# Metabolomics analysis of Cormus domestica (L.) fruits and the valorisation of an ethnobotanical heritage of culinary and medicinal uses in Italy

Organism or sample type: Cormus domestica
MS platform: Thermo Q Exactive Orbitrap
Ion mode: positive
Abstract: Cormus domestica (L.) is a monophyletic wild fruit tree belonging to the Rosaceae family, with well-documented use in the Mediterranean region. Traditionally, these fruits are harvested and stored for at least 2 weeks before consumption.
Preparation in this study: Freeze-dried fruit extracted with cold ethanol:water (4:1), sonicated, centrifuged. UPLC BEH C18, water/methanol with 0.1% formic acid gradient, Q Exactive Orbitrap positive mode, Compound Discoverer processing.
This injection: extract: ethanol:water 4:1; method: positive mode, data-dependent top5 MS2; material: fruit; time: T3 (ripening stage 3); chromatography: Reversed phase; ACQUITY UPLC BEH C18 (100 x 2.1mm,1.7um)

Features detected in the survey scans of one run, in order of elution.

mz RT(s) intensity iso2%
305.9668 42 6.0e5 -
176.0552 42 5.6e5 -
301.0032 42 5.4e5 -
319.0999 43 4.6e6 -
268.0662 43 2.9e6 -
228.0840 43 1.3e6 -
175.1076 43 9.6e5 -
302.0868 43 9.4e5 -
427.0167 43 6.9e5 -
163.0180 43 5.9e5 -
121.0395 43 5.3e5 -
154.0443 43 5.3e5 -
219.9662 43 5.1e5 -
260.1604 43 4.9e5 -
338.1807 44 5.0e6 -
187.0080 44 1.1e6 -
314.1444 44 7.6e5 -
332.1340 44 6.8e5 -
390.1368 45 1.0e6 -
210.0371 46 2.4e6 -
127.0349 46 6.2e5 -
139.0752 47 8.4e5 -
113.0596 48 3.3e6 -
141.0181 48 6.6e5 -
231.0837 49 2.0e6 -
288.9895 49 7.7e5 -
180.0630 50 5.5e5 -
383.1157 51 1.3e6 -
221.0420 51 1.2e6 -
200.0440 51 1.0e6 -
314.0916 51 8.4e5 -
180.1017 52 5.0e6 -
188.0552 52 2.6e6 -
157.0833 52 1.7e6 -
108.0807 52 6.3e5 -
130.9650 52 6.1e5 -
198.0734 52 5.4e5 -
170.0446 53 2.0e6 -
117.0909 53 1.0e6 -
142.0498 53 8.3e5 -
135.1014 53 8.1e5 -
257.0630 54 5.7e5 -
261.9770 54 6.2e5 -
152.0705 55 2.6e6 -
169.0130 55 7.7e5 -
138.0912 55 7.1e5 -
166.0709 56 2.3e6 -
232.9967 56 1.1e6 -
233.1494 56 1.0e6 -
248.9692 56 8.9e5 -
257.0133 56 5.7e5 -
193.0082 56 5.6e5 -
149.0444 57 2.7e6 -
184.0309 57 6.9e5 -
317.0842 57 2.0e6 -
301.0893 58 2.3e6 -
102.9702 60 3.3e6 -
168.0879 60 9.2e5 -
168.9987 61 6.0e5 -
127.0752 61 5.1e5 -
133.1051 62 6.3e6 -
289.0893 62 3.4e6 -
284.0989 62 9.3e5 -
132.0967 62 7.1e5 -
312.1652 62 6.2e5 -
247.9613 63 9.3e5 -
284.1339 63 8.6e5 -
201.1094 63 7.1e5 -
132.1071 63 5.4e5 -
293.1230 67 2.8e6 -
607.2207 67 2.5e6 -
331.0788 67 2.5e6 -
261.1444 67 6.2e5 -
113.0596 68 5.3e6 -
120.9807 68 1.7e6 -
124.0756 68 1.4e6 -
294.1546 68 7.6e5 -
113.1072 69 7.3e5 -
152.0705 70 4.1e6 -
399.1260 72 8.9e5 -
115.0389 74 6.1e6 -
168.0626 74 7.2e5 -
157.0496 74 5.5e5 -
203.1390 75 1.2e6 -
325.0893 76 1.5e6 -
291.0840 76 8.7e5 -
313.0893 76 8.2e5 -
320.1339 77 5.2e5 -
169.0468 78 4.4e6 -
202.1073 78 1.9e6 -
120.9807 78 1.8e6 -
153.0546 78 7.7e5 -
253.1280 78 7.1e5 -
270.1546 78 5.8e5 -
298.1860 79 7.5e5 -
189.1233 80 1.1e6 -
245.1359 81 5.8e5 -
196.1543 82 5.7e5 -
190.1437 82 5.1e5 -
173.0781 83 1.6e6 -
399.1261 83 9.3e5 -
268.1027 84 5.8e6 -
233.0655 84 5.4e6 -
251.0761 84 1.5e6 -
289.0320 84 9.6e5 -
263.0761 84 8.7e5 -
303.0687 84 8.5e5 -
304.9954 84 5.6e5 -
289.0231 84 5.4e5 -
187.0605 84 5.2e5 -
327.0189 85 4.9e5 -
169.0498 86 6.2e5 -
159.1127 87 1.0e6 -
142.0862 87 5.1e5 -
120.9807 87 1.6e6 -
181.0946 88 7.6e5 -
206.0447 89 2.2e6 -
265.0231 89 1.8e6 -
280.9955 89 1.6e6 -
383.1160 89 1.0e6 -
279.9876 89 9.6e5 -
283.2632 89 9.6e5 -
148.9757 89 9.0e5 -
249.0455 89 7.1e5 -
282.9958 89 6.8e5 -
257.2474 89 6.0e5 -
122.0915 89 4.9e5 -
120.9807 90 1.7e6 -
257.0994 90 5.2e5 -
159.0131 91 3.7e6 -
139.0389 91 1.6e6 -
121.0075 91 1.1e6 -
144.9974 92 1.5e6 -
323.0737 92 1.2e6 -
121.9661 92 1.1e6 -
287.1101 92 7.2e5 -
122.0921 92 5.3e5 -
148.9757 94 8.5e5 -
231.0838 94 5.1e5 -
102.9702 96 3.9e6 -
87.0804 96 2.6e6 -
262.1649 96 1.0e6 -
201.1096 99 1.6e6 -
171.0988 99 7.1e5 -
131.9503 99 5.9e5 -
172.9923 100 1.5e6 -
167.9714 102 9.9e5 -
232.1178 102 8.2e5 -
245.1359 104 1.3e6 -
239.0888 104 7.8e5 -
244.2019 105 1.9e6 -
219.0264 106 3.7e6 -
221.0420 106 6.9e5 -
144.9821 106 6.6e5 -
148.9757 108 9.6e5 -
399.1262 108 8.3e5 -
120.9807 109 1.9e6 -
102.9702 110 3.8e6 -
148.9757 111 9.2e5 -
136.9531 111 8.6e5 -
139.0181 112 9.0e5 -
149.9609 112 3.4e6 -
125.0597 112 2.5e6 -
136.1120 113 3.3e6 -
143.0702 113 1.2e6 -
141.0545 113 1.1e6 -
161.0808 113 9.2e5 -
103.0541 113 5.5e5 -
120.9808 114 2.0e6 -
199.0574 116 7.4e5 -
111.0232 118 1.7e6 -
163.9650 118 5.8e5 -
329.1207 120 1.1e6 -
220.1178 120 8.4e5 -
127.0752 120 6.6e5 -
248.1492 120 5.4e5 -
145.0858 120 5.0e5 -
225.0731 121 1.5e6 -
118.9425 122 9.0e5 -
153.0546 123 5.4e5 -
171.0654 124 5.1e5 -
105.0032 125 8.5e5 -
211.0574 125 5.7e5 -
102.9702 125 3.9e6 -
150.9687 125 2.9e6 -
177.9559 125 9.3e5 -
90.9476 125 6.3e5 -
167.0130 126 5.3e5 -
127.0752 128 8.1e5 -
167.0674 129 5.0e5 -
155.0339 129 7.1e5 -
161.9695 130 1.4e6 -
130.9651 130 9.3e5 -
172.9768 131 2.6e6 -
134.0599 131 7.5e5 -
157.0496 131 5.1e5 -
174.0524 132 5.3e5 -
241.1045 134 6.5e5 -
116.9718 135 9.1e5 -
289.1258 135 8.2e5 -
